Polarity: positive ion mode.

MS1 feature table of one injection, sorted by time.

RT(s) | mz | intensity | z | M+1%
504 | 100.505 | 2.6e1 | - | -
504 | 114.971 | 1.7e1 | - | -
505 | 154.988 | 2.4e1 | - | -
506 | 159.964 | 1.6e1 | - | -
506 | 145.922 | 1.2e1 | - | -
507 | 141.954 | 5.7e1 | - | -
508 | 117.957 | 1.2e1 | - | -
508 | 169.974 | 2.3e1 | - | -
508 | 241.876 | 2.1e1 | - | -
509 | 115.963 | 2.6e1 | - | -
512 | 143.957 | 1.7e1 | - | -
514 | 149.945 | 1.3e1 | - | -
515 | 145.928 | 1.6e1 | - | -
516 | 141.955 | 6.1e1 | - | -
516 | 128.946 | 5.7e1 | - | -
516 | 100.503 | 2.2e1 | - | -
516 | 258.880 | 1.4e1 | - | -
517 | 154.990 | 1.9e1 | - | -
517 | 145.922 | 1.2e1 | - | -
518 | 140.991 | 1.3e1 | - | -
518 | 186.954 | 6.2e1 | - | -
519 | 159.961 | 1.7e1 | - | -
520 | 128.951 | 6.0e1 | - | -
520 | 111.516 | 1.9e1 | - | -
520 | 112.951 | 1.9e1 | - | -
522 | 114.967 | 1.6e1 | - | -
522 | 100.506 | 2.7e1 | - | -
523 | 112.955 | 1.7e1 | - | -
525 | 143.955 | 2.3e1 | - | -
525 | 182.974 | 2.1e1 | - | -
526 | 265.104 | 1.9e1 | - | -
527 | 110.018 | 2.8e1 | - | -
528 | 449.257 | 1.6e1 | - | -
529 | 182.979 | 1.4e1 | - | -
529 | 110.015 | 3.8e1 | - | -
529 | 115.961 | 3.1e1 | - | -
529 | 139.984 | 2.6e1 | - | -
530 | 186.954 | 6.8e1 | - | -
530 | 275.196 | 1.6e1 | - | -
531 | 184.976 | 2.6e1 | - | -
531 | 159.958 | 1.9e1 | - | -
531 | 143.955 | 1.8e1 | - | -
533 | 141.957 | 6.2e1 | - | -
534 | 130.964 | 7.3e1 | - | -
534 | 128.950 | 6.6e1 | - | -
534 | 115.965 | 2.7e1 | - | -
534 | 159.962 | 1.8e1 | - | -
534 | 111.519 | 2.0e1 | - | -
534 | 171.993 | 1.2e1 | - | -
535 | 184.980 | 1.7e1 | - | -
535 | 117.952 | 1.3e1 | - | -
536 | 140.990 | 1.2e1 | - | -
538 | 100.506 | 3.0e1 | - | -
538 | 139.983 | 2.7e1 | - | -
540 | 154.982 | 2.2e1 | - | -
540 | 147.062 | 1.2e1 | - | -
541 | 169.976 | 2.5e1 | - | -
541 | 796.344 | 1.7e1 | - | -
541 | 105.067 | 7.5e1 | 1 | 14
541 | 115.960 | 2.5e1 | - | -
542 | 267.119 | 4.1e1 | - | -
542 | 111.980 | 2.3e1 | - | -
543 | 121.060 | 4.7e1 | - | -
543 | 466.214 | 4.8e1 | - | -
543 | 795.315 | 3.4e1 | - | -
543 | 145.926 | 1.6e1 | - | -
543 | 101.067 | 1.3e1 | - | -
544 | 433.234 | 3.7e1 | - | -
544 | 186.952 | 5.6e1 | - | -
545 | 112.957 | 1.8e1 | - | -
545 | 267.113 | 4.9e1 | - | -
545 | 121.064 | 4.7e1 | - | -
545 | 182.975 | 1.8e1 | - | -
545 | 111.516 | 1.7e1 | - | -
546 | 112.953 | 1.8e1 | - | -
546 | 171.995 | 1.3e1 | - | -
546 | 433.227 | 3.8e1 | - | -
547 | 796.302 | 1.6e1 | - | -
548 | 111.983 | 2.0e1 | - | -
548 | 267.118 | 3.3e1 | - | -
549 | 486.086 | 2.4e1 | - | -
549 | 474.233 | 1.3e1 | - | -
550 | 172.967 | 1.3e1 | - | -
551 | 169.972 | 1.7e1 | - | -
552 | 433.234 | 4.3e1 | - | -
552 | 112.956 | 2.0e1 | - | -
552 | 487.077 | 1.2e1 | - | -
552 | 419.219 | 6.2e1 | - | -
552 | 410.158 | 5.7e1 | - | -
552 | 466.212 | 3.5e1 | - | -
553 | 154.983 | 2.0e1 | - | -
553 | 149.946 | 1.3e1 | - | -
554 | 267.119 | 3.1e1 | - | -
554 | 281.098 | 2.0e1 | - | -
555 | 113.962 | 5.8e1 | - | -
555 | 111.514 | 1.4e1 | - | -
555 | 139.985 | 2.1e1 | - | -
555 | 159.961 | 1.6e1 | - | -
555 | 145.924 | 1.3e1 | - | -
555 | 101.070 | 1.2e1 | - | -
556 | 404.203 | 3.7e1 | - | -
556 | 466.211 | 3.7e1 | - | -
556 | 486.084 | 2.4e1 | - | -
557 | 140.987 | 2.2e1 | - | -
557 | 172.977 | 1.3e1 | - | -
558 | 111.980 | 2.8e1 | - | -
559 | 114.966 | 1.3e1 | - | -
559 | 110.018 | 3.4e1 | - | -
559 | 184.980 | 1.9e1 | 1 | 21
560 | 111.514 | 1.7e1 | - | -
562 | 154.993 | 2.0e1 | - | -
562 | 101.070 | 1.2e1 | - | -
562 | 128.949 | 6.3e1 | - | -
562 | 156.968 | 1.3e1 | - | -
563 | 113.962 | 7.4e1 | - | -
563 | 143.958 | 2.7e1 | - | -
564 | 145.931 | 2.4e1 | - | -
564 | 241.881 | 1.7e1 | - | -
564 | 114.970 | 1.3e1 | - | -
565 | 111.519 | 1.7e1 | - | -
566 | 467.268 | 1.2e1 | - | -
567 | 141.955 | 6.1e1 | - | -
568 | 182.973 | 2.0e1 | - | -
568 | 169.971 | 1.6e1 | - | -
568 | 149.950 | 1.1e1 | - | -
569 | 111.985 | 2.6e1 | - | -
569 | 140.996 | 1.2e1 | - | -
571 | 145.928 | 2.1e1 | - | -
573 | 111.980 | 2.1e1 | - | -
573 | 159.965 | 1.4e1 | - | -
574 | 156.964 | 1.3e1 | - | -
575 | 112.514 | 1.6e1 | - | -
576 | 241.877 | 2.0e1 | - | -
576 | 171.987 | 1.5e1 | - | -
576 | 157.993 | 1.5e1 | - | -
577 | 186.952 | 5.0e1 | - | -
578 | 110.015 | 4.2e1 | - | -
578 | 100.506 | 3.4e1 | - | -
578 | 112.952 | 1.3e1 | - | -
579 | 140.989 | 1.5e1 | - | -
581 | 154.985 | 2.2e1 | - | -
582 | 171.995 | 1.6e1 | - | -
583 | 159.959 | 1.5e1 | - | -
584 | 130.963 | 5.7e1 | - | -
584 | 112.955 | 1.4e1 | - | -
584 | 100.009 | 1.3e1 | - | -
588 | 184.975 | 3.0e1 | - | -
588 | 145.929 | 1.5e1 | - | -
589 | 114.966 | 1.4e1 | - | -
589 | 154.985 | 2.9e1 | - | -
590 | 183.072 | 1.5e1 | - | -
590 | 156.967 | 1.2e1 | - | -
592 | 141.954 | 5.3e1 | - | -
593 | 128.947 | 4.4e1 | - | -
593 | 100.505 | 2.9e1 | - | -
593 | 169.973 | 1.4e1 | - | -
594 | 101.068 | 1.3e1 | - | -
595 | 115.962 | 2.3e1 | - | -
595 | 111.981 | 2.1e1 | - | -
595 | 112.961 | 1.7e1 | - | -
595 | 112.515 | 1.6e1 | - | -
596 | 154.979 | 1.8e1 | - | -
596 | 171.991 | 1.3e1 | - | -
597 | 140.990 | 1.5e1 | - | -
597 | 169.969 | 1.4e1 | - | -
597 | 446.238 | 2.3e1 | - | -
597 | 117.958 | 1.6e1 | - | -
598 | 113.013 | 1.7e1 | - | -
598 | 114.968 | 1.2e1 | - | -
599 | 258.880 | 2.0e1 | - | -
599 | 156.962 | 1.5e1 | - | -
600 | 141.956 | 5.8e1 | - | -
600 | 186.954 | 5.3e1 | - | -
601 | 415.199 | 2.6e1 | - | -
601 | 143.958 | 2.3e1 | - | -
601 | 145.930 | 1.7e1 | - | -
602 | 159.960 | 1.7e1 | - | -
602 | 112.955 | 2.1e1 | - | -
602 | 169.975 | 1.3e1 | - | -
603 | 182.973 | 1.8e1 | - | -
603 | 112.952 | 1.4e1 | - | -
603 | 143.951 | 1.8e1 | - | -
603 | 243.877 | 1.5e1 | - | -
605 | 117.961 | 1.3e1 | - | -
606 | 139.985 | 3.3e1 | - | -
608 | 731.265 | 2.3e1 | - | -
608 | 156.968 | 1.6e1 | - | -
609 | 186.953 | 4.5e1 | - | -
609 | 497.305 | 3.3e1 | - | -
609 | 730.273 | 3.2e1 | - | -
609 | 335.249 | 1.8e1 | - | -
610 | 700.340 | 3.8e1 | - | -
610 | 367.134 | 2.7e1 | - | -
610 | 366.135 | 1.7e1 | - | -
610 | 145.926 | 1.3e1 | - | -
611 | 497.296 | 3.6e1 | - | -
612 | 337.227 | 2.5e1 | - | -
612 | 415.197 | 2.4e1 | - | -
612 | 112.517 | 2.0e1 | - | -
613 | 115.964 | 2.6e1 | - | -
614 | 113.961 | 7.0e1 | - | -
615 | 186.953 | 4.9e1 | - | -
615 | 157.997 | 1.5e1 | - | -
616 | 140.991 | 2.1e1 | - | -
616 | 169.972 | 2.2e1 | - | -
617 | 730.255 | 2.9e1 | - | -
617 | 446.245 | 2.4e1 | - | -
617 | 261.215 | 1.3e1 | - | -
618 | 368.131 | 1.4e1 | - | -
619 | 128.950 | 5.9e1 | - | -
619 | 112.953 | 1.3e1 | - | -
619 | 241.877 | 2.2e1 | - | -
621 | 139.984 | 3.4e1 | - | -
621 | 184.981 | 2.6e1 | - | -
623 | 519.311 | 4.2e1 | - | -
623 | 186.947 | 3.8e1 | - | -
623 | 367.132 | 3.5e1 | - | -
623 | 677.348 | 1.7e1 | - | -
624 | 261.214 | 2.3e1 | - | -
624 | 184.978 | 2.0e1 | - | -
625 | 730.271 | 5.3e1 | - | -
625 | 111.978 | 1.9e1 | - | -
625 | 367.141 | 2.8e1 | - | -
625 | 199.978 | 1.2e1 | - | -
626 | 694.383 | 6.7e1 | 1 | 41
626 | 140.994 | 1.8e1 | - | -
626 | 515.305 | 1.7e1 | - | -
627 | 733.284 | 1.3e1 | - | -
627 | 700.346 | 4.6e1 | - | -
627 | 497.295 | 3.3e1 | - | -
627 | 100.506 | 3.2e1 | - | -
627 | 169.971 | 1.4e1 | - | -
628 | 261.217 | 2.4e1 | - | -
629 | 241.879 | 2.5e1 | - | -
629 | 112.953 | 1.8e1 | - | -
630 | 700.335 | 5.6e1 | - | -
630 | 112.512 | 1.6e1 | - | -
631 | 139.985 | 3.6e1 | - | -
631 | 184.979 | 3.2e1 | - | -
631 | 111.517 | 2.7e1 | - | -
631 | 368.134 | 1.7e1 | - | -
631 | 171.989 | 1.2e1 | - | -
631 | 182.981 | 2.2e1 | - | -
633 | 354.256 | 3.7e1 | - | -
633 | 731.270 | 2.9e1 | - | -
633 | 694.382 | 6.8e1 | - | -
633 | 702.315 | 1.3e1 | - | -
634 | 367.137 | 3.6e1 | - | -
634 | 701.356 | 1.4e1 | - | -
634 | 660.349 | 1.3e1 | - | -
635 | 476.264 | 5.8e1 | - | -
635 | 113.012 | 1.8e1 | - | -
635 | 241.877 | 2.6e1 | - | -
636 | 130.966 | 3.8e1 | - | -
636 | 169.979 | 1.7e1 | - | -
637 | 519.307 | 5.2e1 | - | -
637 | 154.989 | 1.9e1 | - | -
638 | 184.977 | 3.0e1 | - | -
638 | 159.959 | 1.3e1 | - | -
638 | 182.981 | 1.3e1 | - | -
638 | 101.070 | 1.4e1 | - | -
639 | 730.267 | 2.1e1 | - | -
639 | 241.882 | 1.9e1 | - | -
639 | 169.975 | 1.8e1 | - | -
639 | 223.979 | 1.2e1 | - | -
639 | 476.257 | 6.1e1 | - | -
640 | 476.268 | 5.7e1 | - | -
640 | 112.514 | 1.7e1 | - | -
640 | 139.982 | 3.5e1 | - | -
640 | 111.980 | 2.3e1 | - | -
641 | 141.957 | 5.1e1 | - | -
642 | 112.962 | 1.6e1 | - | -
642 | 695.380 | 1.4e1 | - | -
642 | 128.948 | 4.9e1 | - | -
643 | 520.268 | 3.1e1 | - | -
643 | 143.955 | 3.3e1 | - | -
644 | 730.274 | 2.3e1 | - | -
645 | 694.376 | 2.8e1 | - | -
646 | 115.963 | 3.4e1 | - | -
646 | 112.956 | 1.6e1 | - | -
647 | 700.343 | 2.8e1 | - | -
647 | 117.958 | 1.4e1 | - | -
648 | 367.143 | 1.8e1 | - | -
649 | 694.387 | 4.1e1 | - | -
649 | 111.518 | 3.2e1 | - | -
649 | 184.981 | 3.0e1 | - | -
650 | 353.257 | 6.6e1 | - | -
650 | 169.975 | 1.7e1 | - | -
650 | 111.980 | 1.7e1 | - | -
650 | 731.255 | 1.3e1 | - | -
650 | 101.068 | 1.2e1 | - | -
651 | 139.985 | 3.6e1 | - | -
651 | 140.990 | 2.0e1 | - | -
651 | 143.959 | 3.3e1 | - | -
652 | 156.980 | 1.7e1 | - | -
653 | 595.264 | 1.3e1 | - | -
654 | 476.268 | 4.1e1 | - | -
655 | 241.878 | 2.3e1 | - | -
655 | 159.963 | 1.8e1 | - | -
655 | 153.968 | 1.5e1 | - | -
655 | 141.957 | 6.1e1 | - | -
655 | 100.009 | 1.3e1 | - | -
657 | 140.995 | 1.8e1 | - | -
658 | 111.516 | 2.7e1 | - | -
659 | 142.963 | 1.3e1 | - | -
660 | 110.015 | 4.4e1 | - | -
660 | 139.988 | 3.2e1 | - | -
661 | 169.975 | 1.5e1 | - | -
661 | 478.276 | 5.4e1 | - | -
662 | 113.012 | 1.9e1 | - | -
664 | 186.956 | 4.1e1 | - | -
664 | 143.956 | 2.9e1 | - | -
665 | 128.949 | 4.2e1 | - | -
665 | 278.213 | 1.6e1 | - | -
666 | 334.237 | 1.2e1 | - | -
667 | 479.294 | 2.5e1 | - | -
667 | 140.992 | 2.3e1 | - | -
667 | 111.979 | 2.0e1 | - | -
668 | 112.955 | 1.6e1 | - | -
668 | 112.511 | 1.4e1 | - | -
668 | 113.015 | 1.6e1 | - | -
669 | 165.979 | 1.4e1 | - | -
670 | 601.252 | 1.3e1 | - | -
670 | 143.955 | 3.5e1 | - | -
670 | 579.264 | 3.2e1 | 1 | 50
670 | 632.184 | 1.3e1 | - | -
671 | 277.211 | 6.7e1 | - | -
671 | 101.069 | 1.5e1 | - | -
672 | 186.957 | 4.8e1 | - | -
672 | 130.963 | 2.5e1 | - | -
672 | 353.258 | 2.7e1 | - | -
672 | 112.518 | 1.9e1 | - | -
675 | 184.981 | 3.4e1 | - | -
675 | 165.983 | 1.6e1 | - | -
676 | 537.292 | 2.7e1 | - | -
676 | 113.011 | 1.8e1 | - | -
677 | 130.960 | 2.8e1 | - | -
678 | 522.295 | 4.7e1 | - | -
678 | 139.984 | 4.5e1 | - | -
678 | 101.004 | 1.2e1 | - | -
679 | 143.959 | 3.6e1 | - | -
679 | 110.013 | 3.7e1 | - | -
680 | 579.267 | 3.7e1 | - | -
680 | 601.240 | 1.6e1 | - | -
680 | 619.239 | 1.2e1 | - | -
680 | 100.506 | 4.6e1 | - | -
680 | 469.226 | 1.9e1 | - | -
681 | 182.971 | 2.3e1 | - | -
681 | 165.981 | 1.5e1 | - | -
681 | 141.962 | 5.9e1 | - | -
682 | 117.956 | 1.3e1 | - | -
683 | 527.231 | 2.5e1 | - | -
683 | 335.252 | 4.6e1 | - | -
683 | 111.517 | 3.0e1 | - | -
683 | 241.880 | 2.5e1 | - | -
683 | 354.267 | 2.2e1 | - | -
684 | 333.236 | 5.2e1 | - | -
684 | 505.236 | 1.5e1 | - | -
684 | 111.980 | 1.5e1 | - | -
684 | 333.229 | 4.4e1 | - | -
684 | 112.514 | 2.0e1 | - | -
684 | 527.218 | 1.9e1 | - | -
685 | 143.958 | 3.4e1 | - | -
685 | 101.065 | 1.6e1 | - | -
685 | 165.984 | 1.3e1 | - | -
685 | 353.262 | 5.8e1 | - | -
685 | 154.982 | 1.7e1 | - | -
685 | 542.310 | 1.5e1 | - | -
686 | 158.961 | 7.1e1 | - | -
686 | 538.301 | 1.5e1 | - | -
687 | 497.307 | 1.3e1 | - | -
687 | 366.367 | 1.2e1 | - | -
689 | 353.256 | 4.7e1 | - | -
689 | 580.269 | 1.2e1 | - | -
689 | 337.270 | 1.4e1 | - | -
689 | 159.962 | 1.3e1 | - | -
690 | 537.293 | 5.1e1 | - | -
690 | 130.964 | 2.7e1 | - | -
690 | 529.230 | 1.3e1 | - | -
691 | 542.313 | 2.3e1 | - | -
691 | 113.014 | 1.7e1 | - | -
691 | 633.184 | 1.6e1 | - | -
692 | 112.514 | 2.3e1 | - | -
692 | 117.959 | 1.5e1 | - | -
694 | 353.258 | 5.8e1 | - | -
694 | 487.226 | 2.0e1 | - | -
694 | 538.283 | 1.7e1 | - | -
694 | 128.946 | 3.1e1 | - | -
695 | 110.015 | 4.1e1 | - | -
695 | 184.982 | 3.8e1 | - | -
696 | 579.269 | 5.6e1 | - | -
696 | 141.957 | 7.3e1 | - | -
696 | 353.262 | 6.2e1 | - | -
697 | 487.242 | 1.6e1 | - | -
698 | 335.252 | 3.4e1 | - | -
698 | 579.260 | 4.2e1 | - | -
699 | 186.961 | 4.8e1 | - | -
699 | 522.275 | 3.9e1 | - | -
699 | 130.963 | 2.4e1 | - | -
699 | 258.883 | 1.2e1 | - | -
